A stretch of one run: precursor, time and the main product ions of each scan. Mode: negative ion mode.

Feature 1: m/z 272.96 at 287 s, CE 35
114.93; 5 | 158.85; 100
159.92; 14 | 228.82; 24
229.96; 9

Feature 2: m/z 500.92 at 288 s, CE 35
272.89; 44 | 273.88; 12
386.74; 100 | 387.80; 40

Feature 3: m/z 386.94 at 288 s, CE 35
272.86; 100 | 273.94; 25

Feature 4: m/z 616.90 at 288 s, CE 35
272.95; 9 | 273.99; 4
386.85; 26 | 387.87; 12
388.84; 8 | 500.72; 100
501.76; 63 | 502.73; 67
503.82; 22

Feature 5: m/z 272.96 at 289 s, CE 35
114.97; 5 | 158.84; 100
159.87; 12 | 228.83; 23
229.86; 6

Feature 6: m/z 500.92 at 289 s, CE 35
272.88; 41 | 273.97; 9
386.82; 100 | 387.87; 36

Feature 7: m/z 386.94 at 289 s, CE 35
272.81; 100 | 273.86; 25

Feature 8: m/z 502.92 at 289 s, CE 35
272.83; 48 | 273.85; 15
274.93; 14 | 386.78; 100
387.79; 45 | 388.83; 47
389.93; 14

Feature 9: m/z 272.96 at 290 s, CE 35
114.88; 6 | 158.90; 100
159.92; 14 | 228.93; 22
229.92; 7

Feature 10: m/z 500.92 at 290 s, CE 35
272.84; 41 | 273.90; 10
386.78; 100 | 387.83; 35

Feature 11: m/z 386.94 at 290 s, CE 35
272.86; 100 | 273.94; 28

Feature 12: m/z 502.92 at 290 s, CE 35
272.86; 50 | 273.92; 17
274.91; 13 | 386.79; 100
387.80; 47 | 388.74; 49
389.80; 15

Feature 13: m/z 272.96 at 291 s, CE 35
114.93; 4 | 158.87; 100
159.94; 13 | 228.80; 23
229.93; 6

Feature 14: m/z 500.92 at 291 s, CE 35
272.87; 40 | 273.86; 10
384.89; 6 | 386.76; 100
387.85; 41

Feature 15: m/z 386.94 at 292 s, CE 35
272.79; 100 | 273.94; 25

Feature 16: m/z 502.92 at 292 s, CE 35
272.91; 56 | 273.96; 15
274.93; 14 | 386.77; 100
387.78; 48 | 388.75; 46
389.85; 12

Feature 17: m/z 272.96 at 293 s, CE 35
114.92; 5 | 158.83; 100
159.96; 14 | 228.83; 26
229.97; 6

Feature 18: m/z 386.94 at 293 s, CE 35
272.81; 100 | 273.94; 25

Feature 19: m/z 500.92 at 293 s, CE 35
272.91; 40 | 273.98; 9
384.87; 5 | 386.75; 100
387.85; 32

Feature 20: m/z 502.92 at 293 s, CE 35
272.91; 43 | 273.89; 15
274.99; 13 | 386.77; 100
387.79; 48 | 388.76; 45
389.87; 12

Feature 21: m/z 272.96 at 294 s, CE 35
114.93; 4 | 158.87; 100
159.90; 13 | 228.90; 26
229.89; 6

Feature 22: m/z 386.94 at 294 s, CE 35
272.82; 100 | 273.85; 26

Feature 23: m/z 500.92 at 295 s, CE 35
272.85; 43 | 273.98; 11
384.94; 7 | 386.78; 100
387.76; 40 | 480.76; 5

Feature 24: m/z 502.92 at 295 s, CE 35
272.89; 41 | 273.86; 15
274.96; 12 | 386.77; 100
387.74; 44 | 388.76; 43
389.74; 13

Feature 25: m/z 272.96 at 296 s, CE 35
115.01; 5 | 158.85; 100
159.95; 15 | 228.79; 25
229.88; 7

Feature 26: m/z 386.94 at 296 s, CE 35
272.86; 100 | 273.86; 28

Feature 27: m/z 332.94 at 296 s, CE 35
142.95; 4 | 218.88; 4
274.91; 100 | 275.89; 18
288.99; 4

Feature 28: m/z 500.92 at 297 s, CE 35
272.88; 44 | 273.90; 12
384.88; 13 | 386.08; 11
386.83; 100 | 387.82; 38
430.74; 4 | 442.91; 5
452.75; 6 | 453.83; 6
454.87; 8 | 480.83; 19
481.86; 10 | 482.86; 11
498.74; 6

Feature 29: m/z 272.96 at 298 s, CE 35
158.89; 100 | 159.95; 15
228.83; 28 | 229.95; 7

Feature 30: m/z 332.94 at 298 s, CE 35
218.94; 4 | 274.91; 100
275.88; 21

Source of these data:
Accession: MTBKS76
